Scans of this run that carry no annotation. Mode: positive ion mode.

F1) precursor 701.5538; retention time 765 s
175.1343: 2
205.1435: 1
260.1820: 1
267.1828: 1
286.2104: 1
349.8897: 1
353.2459: 1
359.2039: 2
503.3431: 1
535.3474: 2
643.5048: 1
651.4190: 1
698.4857: 5
698.5731: 1
698.6924: 1
698.7840: 1
698.9690: 1
699.0005: 2
699.4218: 2
699.4764: 2
699.5375: 14
701.5529: 100

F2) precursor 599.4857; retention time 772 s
191.1361: 2
213.1187: 3
214.9765: 2
216.0003: 2
257.8364: 3
286.2148: 2
320.1376: 2
354.2899: 2
400.1416: 2
415.2992: 2
446.7119: 2
511.3253: 2
589.6744: 2
596.4165: 5
596.4680: 4
596.5140: 2
596.8809: 2
596.9269: 6
597.2825: 2
597.4100: 3
597.4730: 8
599.4846: 100

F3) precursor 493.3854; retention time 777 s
120.9867: 4
185.8905: 2
195.9641: 4
216.0017: 2
223.1273: 3
237.9966: 4
254.2834: 3
270.3158: 5
334.9492: 2
340.1229: 3
381.2594: 40
382.2307: 3
382.2631: 8
383.2625: 3
468.8450: 3
486.9736: 2
490.0389: 4
490.8109: 4
491.3078: 6
491.3893: 4
491.4170: 5
493.3883: 100

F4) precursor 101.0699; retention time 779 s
89.0018: 6
98.0021: 8
101.0692: 100

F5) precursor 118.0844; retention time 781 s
76.9294: 6
118.0826: 100

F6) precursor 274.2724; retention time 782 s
90.9732: 3
124.0860: 7
164.0764: 4
214.1276: 4
215.9941: 4
216.0788: 5
216.1056: 4
217.1061: 4
232.1698: 2
256.2584: 11
259.2850: 4
274.2743: 100

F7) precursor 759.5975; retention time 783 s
101.0973: 5
184.8860: 3
186.1221: 5
210.1509: 4
254.1408: 4
267.1771: 4
280.1383: 3
310.1960: 3
342.2150: 3
354.8911: 3
464.9645: 3
505.3227: 3
563.3451: 3
723.4992: 5
749.9711: 3
755.6534: 3
756.1832: 3
756.5238: 3
757.4897: 3
757.5742: 19
757.8347: 4
759.5967: 100

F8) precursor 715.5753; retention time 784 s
117.0912: 6
173.1134: 13
175.1340: 7
185.8922: 6
188.1403: 7
193.1207: 8
277.1736: 7
324.7076: 7
415.2578: 6
433.8752: 6
447.2853: 8
461.3395: 8
523.6608: 8
547.1157: 7
549.3621: 10
550.3727: 8
665.5046: 7
712.1345: 7
712.5096: 8
713.4812: 8
713.5598: 30
715.5673: 100

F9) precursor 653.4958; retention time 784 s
108.0865: 1
117.0903: 1
133.0859: 1
157.0901: 1
195.0227: 1
219.1536: 1
227.1982: 1
233.1581: 1
256.2270: 1
273.1830: 1
276.1865: 1
282.1919: 1
292.1833: 1
293.6858: 1
317.1953: 1
407.2487: 1
510.4757: 1
608.9143: 1
650.4229: 1
651.4304: 2
651.4745: 1
653.4952: 100

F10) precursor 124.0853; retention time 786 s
83.0587: 2
84.0535: 2
99.9429: 1
107.9277: 2
115.9592: 3
116.9687: 2
124.0861: 100

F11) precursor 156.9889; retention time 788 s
74.9276: 5
115.9630: 100
116.9694: 16
117.9570: 7
123.0052: 11
133.9733: 44
135.9680: 14
148.9587: 4

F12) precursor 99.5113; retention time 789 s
78.9973: 9
88.0035: 82
89.0046: 9
97.0090: 100
98.0025: 12

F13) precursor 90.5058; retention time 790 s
77.9987: 8
78.9990: 27
88.0029: 100
89.0001: 4

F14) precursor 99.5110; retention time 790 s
74.9324: 6
78.9973: 9
83.9948: 4
88.0019: 31
88.9996: 15
97.0080: 100
98.0044: 17

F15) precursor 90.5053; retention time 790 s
78.9984: 26
87.0036: 10
88.0024: 100
89.0019: 11

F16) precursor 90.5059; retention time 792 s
77.9962: 3
78.9985: 14
84.9951: 4
88.0035: 100
89.0021: 14

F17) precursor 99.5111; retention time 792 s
78.9993: 12
83.9956: 3
87.9728: 4
88.0030: 76
89.0017: 25
91.0066: 5
93.0017: 9
93.9969: 3
94.1222: 5
97.0077: 100
98.0060: 23

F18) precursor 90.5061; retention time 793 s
77.9962: 3
78.9978: 24
79.9952: 7
83.9952: 12
84.9947: 4
87.0045: 25
88.0033: 100
89.0002: 27

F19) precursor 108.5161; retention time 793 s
77.9980: 13
78.9951: 15
86.0043: 13
87.0028: 18
96.0068: 15
97.0069: 9
98.0097: 100
99.0102: 10
99.9465: 10
105.0127: 11

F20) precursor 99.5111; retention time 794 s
77.9964: 5
78.9981: 13
79.9987: 9
87.0034: 9
88.0034: 54
89.0005: 36
93.0009: 2
93.9979: 4
96.0084: 7
97.0076: 100
98.0067: 23

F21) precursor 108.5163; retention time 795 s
77.9970: 11
78.9995: 19
86.0060: 16
86.0344: 11
87.0032: 100
87.9996: 14
93.0310: 18
95.1080: 13
96.0074: 71
96.9974: 8
98.0129: 62
103.9517: 12
106.0310: 9

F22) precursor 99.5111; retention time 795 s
78.9966: 23
79.9878: 7
83.9969: 11
84.9925: 6
87.0028: 16
88.0028: 81
88.9998: 21
89.9950: 4
92.9442: 12
93.0019: 6
96.0085: 20
97.0084: 100
97.1320: 6
98.0082: 23

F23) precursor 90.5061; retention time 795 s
77.9976: 6
78.9978: 17
79.9965: 7
83.9979: 4
84.9928: 2
87.0031: 60
88.0033: 100
88.9999: 16

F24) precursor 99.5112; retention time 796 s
76.9299: 3
77.9976: 10
78.9982: 18
79.9965: 8
82.9975: 5
84.9952: 3
87.0028: 43
88.0030: 61
89.0008: 42
90.0064: 4
90.9484: 4
90.9674: 3
93.0025: 3
96.0088: 14
97.0087: 100
98.0056: 26

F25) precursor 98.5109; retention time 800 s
76.9988: 4
77.9974: 16
78.9970: 7
86.0036: 4
87.0028: 100
88.0026: 25
88.9525: 3
90.9462: 10
95.0084: 8
96.0080: 46
97.0084: 35

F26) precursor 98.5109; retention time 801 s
77.9957: 12
78.9950: 5
86.0056: 9
87.0031: 100
88.0020: 8
88.0207: 2
88.9969: 2
90.9445: 3
95.0128: 3
96.0082: 35
97.0086: 12

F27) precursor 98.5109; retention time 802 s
77.9976: 17
78.9968: 4
82.9936: 6
83.9952: 3
86.0056: 14
87.0028: 100
88.0024: 25
90.9476: 2
96.0076: 68
97.0087: 18

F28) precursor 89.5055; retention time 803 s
77.9973: 18
86.0045: 5
87.0027: 100
88.0030: 4

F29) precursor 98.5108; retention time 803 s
77.9981: 19
82.9941: 3
86.0053: 3
87.0028: 100
87.0514: 2
88.0039: 11
96.0075: 55
97.0079: 8

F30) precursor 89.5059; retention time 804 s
77.9978: 16
86.0037: 5
87.0028: 100
88.0055: 3

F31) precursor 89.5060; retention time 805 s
77.9978: 22
82.9944: 3
86.0055: 11
87.0032: 100
88.0032: 3

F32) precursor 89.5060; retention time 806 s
77.9972: 11
82.9945: 5
86.0053: 6
87.0027: 100
88.0031: 2

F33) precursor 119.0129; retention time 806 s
76.9315: 11
77.0988: 10
78.9261: 12
78.9835: 16
87.0024: 18
94.0093: 23
96.0080: 23
97.9905: 17
99.9587: 14
105.0149: 21
107.0194: 46
108.0134: 54
108.9109: 34
109.0248: 27
111.9659: 14
113.9643: 23
116.9520: 13
117.0141: 16
119.0118: 100

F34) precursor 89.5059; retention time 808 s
77.9975: 15
82.9964: 3
86.0037: 6
87.0029: 100

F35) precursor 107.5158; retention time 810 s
86.0082: 100
93.0186: 39
95.0107: 82
96.0078: 49
97.9887: 25
104.1258: 38

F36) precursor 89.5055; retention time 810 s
77.9973: 13
86.0043: 3
87.0030: 100

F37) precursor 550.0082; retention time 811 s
111.9761: 7
115.9564: 14
121.9660: 8
133.9701: 9
216.9834: 6
320.8483: 7
342.2116: 6
356.7954: 6
357.2080: 7
458.3387: 7
470.1505: 6
472.4892: 7
511.2554: 6
522.2274: 8
526.9921: 100
527.4917: 29
527.9910: 9
528.9946: 6
531.5107: 10
537.5036: 8
537.9803: 6
538.5141: 11

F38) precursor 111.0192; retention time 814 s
77.9970: 22
78.9973: 3
84.0097: 3
87.0025: 100
88.0029: 20
90.0064: 2
90.9854: 2
96.0090: 32
97.0088: 23
99.0118: 16
99.9467: 4
100.0135: 5
109.0164: 8

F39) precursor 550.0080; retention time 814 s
99.9822: 14
115.9587: 24
133.9717: 18
229.9158: 19
315.7823: 19
360.8721: 13
362.7414: 14
367.8163: 20
378.8527: 15
398.1956: 14
428.7674: 14
439.7825: 16
447.8053: 13
456.2800: 15
480.0636: 18
484.8427: 17
516.9967: 15
526.9965: 100
527.4961: 57
527.9808: 18
537.9777: 23
538.4993: 32

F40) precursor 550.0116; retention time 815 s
115.9585: 21
232.9285: 12
245.9361: 13
302.2662: 12
343.3753: 12
360.8793: 12
420.3200: 14
421.0330: 12
429.3316: 12
432.3429: 18
436.8278: 11
470.6852: 11
471.8063: 14
482.2117: 11
485.9844: 12
518.4697: 11
519.5170: 18
526.9888: 100
527.4943: 24
527.9979: 20
536.9907: 20
545.9789: 11

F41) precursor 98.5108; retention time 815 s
77.9982: 10
78.9974: 16
79.0165: 12
86.0049: 82
87.0026: 100
87.0374: 20
88.0161: 13
90.0095: 16
90.9451: 26
95.0067: 10
96.0101: 97
97.0100: 27

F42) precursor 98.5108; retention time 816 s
77.9985: 10
86.0055: 24
87.0027: 100
90.9461: 6
95.0099: 9
96.0088: 7
96.0905: 5
97.0096: 25

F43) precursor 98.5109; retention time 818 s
87.0030: 100
88.9501: 15
94.9712: 12
95.0838: 11
95.1024: 13
96.0074: 83

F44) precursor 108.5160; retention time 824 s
86.0051: 21
87.0039: 100
95.0100: 19
96.0110: 27
98.0146: 22
105.0139: 18

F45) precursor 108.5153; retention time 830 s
82.0628: 16
87.0020: 28
92.8725: 23
96.0093: 100

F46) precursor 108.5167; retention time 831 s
86.0064: 71
87.0012: 54
88.0049: 100
103.0495: 93
105.0122: 75

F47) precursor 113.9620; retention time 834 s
90.9479: 22
108.9562: 5
113.9622: 100

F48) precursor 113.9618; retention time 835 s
89.9982: 13
90.9462: 27
100.0265: 15
108.9571: 36
113.9616: 100

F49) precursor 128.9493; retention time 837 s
97.0104: 10
106.9789: 8
121.9579: 5
128.9500: 100

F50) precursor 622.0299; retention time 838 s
187.9607: 8
205.9593: 10
236.9978: 11
242.8811: 6
246.9220: 13
254.9253: 9
255.9461: 9
258.7823: 8
271.8734: 9
272.8674: 13
284.9421: 8
351.9557: 9
362.9980: 10
369.8205: 7
521.0241: 9
532.4642: 12
533.3185: 8
551.7387: 7
559.7525: 11
595.8253: 7
600.7808: 8
622.0301: 100

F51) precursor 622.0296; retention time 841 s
228.8937: 10
228.9733: 8
229.9970: 8
234.8284: 6
236.9615: 8
240.0539: 8
274.9265: 7
287.9350: 14
311.9487: 9
315.8366: 6
324.8434: 10
355.9581: 6
369.8443: 8
383.8094: 10
398.8786: 9
443.7543: 6
470.9463: 7
492.8481: 6
513.7210: 9
540.0107: 6
541.5051: 9
622.0259: 100

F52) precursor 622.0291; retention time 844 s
147.0125: 8
221.9891: 8
225.9234: 6
249.8816: 7
252.9273: 6
278.0420: 7
280.9119: 7
288.9783: 7
331.9469: 8
428.3318: 6
429.9518: 8
449.7988: 7
455.9969: 9
457.9421: 7
462.6941: 6
466.3578: 6
508.2864: 7
510.8335: 12
534.8258: 9
539.9973: 17
548.8315: 7
622.0265: 100

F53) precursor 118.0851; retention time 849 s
78.9859: 13
118.0843: 100

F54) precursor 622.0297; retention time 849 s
208.9631: 6
263.9583: 6
287.9448: 14
291.9461: 6
299.8514: 5
303.9278: 6
320.0742: 7
331.9537: 6
345.8233: 7
352.7916: 6
393.9759: 6
407.6642: 5
455.9941: 6
458.3437: 8
463.2750: 8
465.7410: 6
493.8179: 6
519.0904: 7
527.9954: 7
553.2485: 6
586.2564: 8
622.0272: 100

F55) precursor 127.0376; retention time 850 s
81.0268: 7
84.9589: 73
98.9482: 7
102.9703: 16
108.0420: 11
109.0300: 25
127.0388: 100

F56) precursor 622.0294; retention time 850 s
185.9402: 7
197.9963: 6
227.9217: 15
244.9270: 9
252.8485: 10
285.9503: 9
289.9290: 6
338.9212: 6
344.8288: 7
351.9592: 7
392.8878: 6
394.9675: 6
399.3190: 9
410.7698: 9
433.8984: 6
454.8586: 7
471.8293: 8
507.8609: 7
539.9944: 9
554.5167: 10
557.9828: 6
622.0259: 100

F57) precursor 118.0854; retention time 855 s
78.9987: 15
88.0241: 15
107.0405: 13
118.0840: 100

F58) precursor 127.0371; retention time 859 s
84.9584: 29
95.9904: 6
98.0622: 4
109.0197: 11
116.0083: 6
118.9409: 6
127.0379: 100

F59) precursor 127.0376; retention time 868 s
84.9587: 41
98.0578: 10
99.0034: 10
102.9720: 11
109.0273: 39
127.0378: 100

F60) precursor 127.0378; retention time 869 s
80.9906: 12
81.0255: 7
84.9598: 48
102.9682: 15
109.0267: 36
116.9307: 10
127.0392: 100

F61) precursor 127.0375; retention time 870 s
81.0354: 23
82.0727: 7
84.9579: 42
103.0019: 19
108.0448: 15
109.0246: 20
115.0417: 14
127.0356: 100

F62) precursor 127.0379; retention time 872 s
84.9585: 47
98.9941: 8
108.0455: 7
109.0267: 66
113.9867: 5
127.0369: 100

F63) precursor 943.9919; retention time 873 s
106.0853: 7
107.9628: 6
108.8585: 11
282.1268: 8
320.9389: 7
324.9746: 7
534.7033: 6
560.7415: 7
609.1784: 9
623.7335: 7
661.2635: 7
682.6465: 5
697.7211: 10
710.8123: 7
750.6725: 6
762.7178: 9
796.6951: 5
809.4514: 6
811.7243: 10
879.7440: 6
880.8351: 5
943.9882: 100

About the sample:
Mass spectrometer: maXis
Study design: Standards and controls accompanying a study of the metabolome of Belizean sediment. The runs include pure compound standards, a resin blank and sediment extracts made with different solvents.
This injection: method: maXis; run type: blank
Dataset: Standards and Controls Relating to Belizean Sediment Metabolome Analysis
